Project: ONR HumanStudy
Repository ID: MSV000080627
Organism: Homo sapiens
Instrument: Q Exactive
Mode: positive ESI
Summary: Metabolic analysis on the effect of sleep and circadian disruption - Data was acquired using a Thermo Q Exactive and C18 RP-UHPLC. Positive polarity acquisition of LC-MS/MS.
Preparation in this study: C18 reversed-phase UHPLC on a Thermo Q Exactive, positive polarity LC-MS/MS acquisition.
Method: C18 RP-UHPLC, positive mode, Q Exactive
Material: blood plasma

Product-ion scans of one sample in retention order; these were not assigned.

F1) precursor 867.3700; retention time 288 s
> 30 %: 437.1945, 453.1669
5–30 %: 104.1079, 184.0761, 454.1698
≤ 5 %: 84.0815, 86.0973, 119.0865, 120.0814, 121.0319, 189.8791, 455.1755, 490.2980, 595.8855

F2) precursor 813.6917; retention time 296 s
> 30 %: 184.0734
5–30 %: 86.0964, 185.0769
≤ 5 %: 60.0811, 124.9999, 186.0776

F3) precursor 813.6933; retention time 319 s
> 30 %: 184.0733
5–30 %: 86.0964, 185.0768
≤ 5 %: 60.0811, 104.1068, 124.9998, 186.0776

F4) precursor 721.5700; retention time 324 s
> 30 %: 184.0734
5–30 %: 86.0964, 185.0770
≤ 5 %: 60.0812, 124.9999, 186.0783

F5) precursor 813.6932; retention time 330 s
> 30 %: 184.0733
5–30 %: 86.0964, 185.0768
≤ 5 %: 60.0811, 124.9998, 186.0777

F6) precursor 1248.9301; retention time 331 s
> 30 %: 86.0963, 146.9818, 184.0733
5–30 %: 185.0782, 597.4949
≤ 5 %: 57.0706, 81.0705, 87.1002, 95.0862, 575.5080, 781.5664, 1233.1660

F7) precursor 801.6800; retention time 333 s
> 30 %: 184.0733
5–30 %: 86.0964, 124.9998, 185.0769
≤ 5 %: 60.0812, 146.9819, 186.0778

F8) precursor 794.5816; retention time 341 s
> 30 %: 184.0733
5–30 %: 86.0964, 146.9818
≤ 5 %: 60.0811, 124.9998, 185.0768, 611.4997

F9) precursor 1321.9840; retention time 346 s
> 30 %: 86.0964, 146.9818, 184.0735
5–30 %: 599.5084, 782.5599
≤ 5 %: 57.0707, 67.0549, 69.0703, 71.0735, 71.0861, 81.0708, 95.0864, 109.1018, 147.9869, 598.4968, 723.4981, 781.5649, 783.5886

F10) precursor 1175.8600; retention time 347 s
> 30 %: 146.9817, 184.0734
5–30 %: 86.0964, 185.0792
≤ 5 %: 81.0705, 95.0862, 125.0012

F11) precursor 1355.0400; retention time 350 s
> 30 %: 184.0733
5–30 %: 86.0964, 146.9817, 185.0767
≤ 5 %: 125.0000, 760.5814

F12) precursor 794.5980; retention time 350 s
> 30 %: 184.0733
5–30 %: 86.0964, 146.9818
≤ 5 %: 60.0811, 124.9998, 185.0769

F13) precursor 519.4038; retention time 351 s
> 30 %: 239.1613
5–30 %: 104.1069, 184.0733, 240.1648, 303.2283, 519.4023
≤ 5 %: 67.0550, 69.0706, 81.0702, 83.0862, 95.0855, 237.1485, 239.1279, 280.2623, 304.2319, 391.3557, 502.4980, 503.4166

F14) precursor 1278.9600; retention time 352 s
> 30 %: 86.0964, 146.9818, 184.0734
5–30 %: 599.5124, 600.5129, 782.5793
≤ 5 %: 71.0860, 95.0859, 109.1022, 135.1179, 577.5256, 597.4928, 891.6694, 896.6080

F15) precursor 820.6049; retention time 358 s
> 30 %: 184.0734
5–30 %: 86.0964, 146.9817, 185.0770
≤ 5 %: 60.0812, 124.9997

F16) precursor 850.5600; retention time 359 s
> 30 %: 86.0964, 146.9818, 184.0733
5–30 %: 125.0013, 599.5113
≤ 5 %: 95.0859, 185.0787, 577.5260, 600.5152, 723.5005, 782.5748

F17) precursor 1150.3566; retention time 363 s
> 30 %: 184.0734
5–30 %: 86.0964, 146.9819, 185.0791
≤ 5 %: 125.0013

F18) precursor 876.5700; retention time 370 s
> 30 %: 86.0965, 146.9818, 184.0734
≤ 5 %: 87.1003, 109.1019, 125.0013, 185.0786, 277.9492, 288.8714, 577.5310, 773.3848

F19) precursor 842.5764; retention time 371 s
> 30 %: 86.0964, 146.9819, 184.0733
≤ 5 %: 57.0705, 67.0549, 71.0862, 72.8999, 85.1014, 97.1016, 114.8391, 182.1308, 185.0799, 783.5420

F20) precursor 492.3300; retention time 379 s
> 30 %: 187.0365, 363.1718, 453.3339
5–30 %: 251.0463, 307.1081, 364.1764, 419.2345, 475.2956
≤ 5 %: 57.0706, 308.1165, 420.2459

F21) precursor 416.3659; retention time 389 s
> 30 %: 150.0676, 151.0752, 191.1063, 416.3647
5–30 %: 152.0818
≤ 5 %: 83.0863, 164.0846, 177.0934

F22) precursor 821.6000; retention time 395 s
> 30 %: 184.0733
5–30 %: 86.0964, 146.9817, 185.0770
≤ 5 %: 60.0817, 125.0012, 162.9575, 184.0500

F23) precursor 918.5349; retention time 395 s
> 30 %: 86.0965, 146.9818
5–30 %: 184.0748, 599.5098, 782.5824
≤ 5 %: 57.0705, 95.0859, 97.1019, 284.1895, 301.9558, 328.6940, 473.2109, 600.5102, 723.4969, 855.3101

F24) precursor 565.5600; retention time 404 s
> 30 %: 282.2774, 310.3083
5–30 %: 281.2947, 283.2808, 299.3042, 309.3262, 311.3180, 327.3376
≤ 5 %: 217.1546, 247.2144, 300.3119, 342.2831

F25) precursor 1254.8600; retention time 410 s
> 30 %: 86.0965, 146.9817, 184.0736
≤ 5 %: 57.0705, 60.0471, 69.0703, 71.0861, 120.1572, 123.1176, 484.4277, 541.4669, 792.5177

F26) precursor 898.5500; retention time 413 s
> 30 %: 86.0963, 146.9819, 184.0731
≤ 5 %: 55.0549, 57.0703, 71.0861, 76.8934, 81.0705, 83.0861, 85.1016, 95.0867, 97.1019, 111.1174, 129.1583, 163.0141, 169.8049, 647.5098, 812.7468

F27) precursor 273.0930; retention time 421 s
> 30 %: 273.0937
≤ 5 %: 87.0447, 150.1047, 161.1152, 244.8058

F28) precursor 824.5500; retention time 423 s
> 30 %: 184.0733
5–30 %: 86.0964, 125.0011, 146.9815, 162.9576, 185.0794
≤ 5 %: 60.0814

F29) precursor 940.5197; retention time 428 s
> 30 %: 86.0965, 146.9818
5–30 %: 621.4995, 745.4838
≤ 5 %: 67.0547, 95.0861, 119.0867, 184.0751, 313.2731, 328.2647, 623.5089, 730.6750

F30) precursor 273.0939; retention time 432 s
> 30 %: 273.0939
≤ 5 %: 50.9765, 63.9301, 71.0491, 80.9008, 87.0444, 109.1372, 119.0404, 190.9467

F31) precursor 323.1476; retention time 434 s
> 30 %: 323.1454
5–30 %: 87.0443, 251.1265
≤ 5 %: 75.9308, 83.0861, 169.9102, 174.8035, 253.1215, 266.9020, 282.3174

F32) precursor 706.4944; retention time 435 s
> 30 %: 383.1407, 439.2034, 495.2660, 496.2692, 551.3292, 607.3905
5–30 %: 57.0703, 184.0734, 327.0769, 384.1438, 440.2057, 552.3321, 608.3940, 663.4523, 664.4560
≤ 5 %: 73.0292, 185.0767, 497.2726

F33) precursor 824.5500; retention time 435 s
> 30 %: 184.0734
5–30 %: 86.0965, 146.9819, 162.9557, 185.0793
≤ 5 %: 125.0012

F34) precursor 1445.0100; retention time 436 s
> 30 %: 86.0965, 146.9818, 184.0735
≤ 5 %: 69.0703, 69.1030, 81.0703, 135.1088, 195.0223, 216.1890, 546.4778, 565.6985, 577.5281, 613.0233, 638.1748, 718.8563, 782.5616, 831.8460

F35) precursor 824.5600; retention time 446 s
> 30 %: 184.0735
5–30 %: 86.0965, 146.9819, 162.9558
≤ 5 %: 125.0014, 185.0791

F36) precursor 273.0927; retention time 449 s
> 30 %: 273.0940
≤ 5 %: 51.9212, 57.9607, 82.0398, 177.9064, 223.9870, 235.1809, 265.0946

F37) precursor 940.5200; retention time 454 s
> 30 %: 86.0965, 146.9819
5–30 %: 621.4951
≤ 5 %: 57.0707, 67.0552, 71.0861, 95.0859, 133.0886, 184.0743, 238.2194, 274.0891, 310.8859, 355.1318, 435.9581, 457.4774, 549.5728, 565.8614, 653.8077

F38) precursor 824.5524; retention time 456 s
> 30 %: 86.0964, 184.0733
5–30 %: 146.9817, 162.9557, 185.0767
≤ 5 %: 125.0008

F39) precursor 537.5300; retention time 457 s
> 30 %: 281.2944, 282.2778
5–30 %: 283.2810, 299.3045, 300.3076
≤ 5 %: 282.2361, 282.2490

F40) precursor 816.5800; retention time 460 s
> 30 %: 184.0733
5–30 %: 86.0964, 146.9818, 185.0768
≤ 5 %: 55.0547, 57.0703, 60.0811, 69.0701, 71.0857, 81.0699, 83.0855, 95.0854, 97.1011, 124.9998, 186.0778
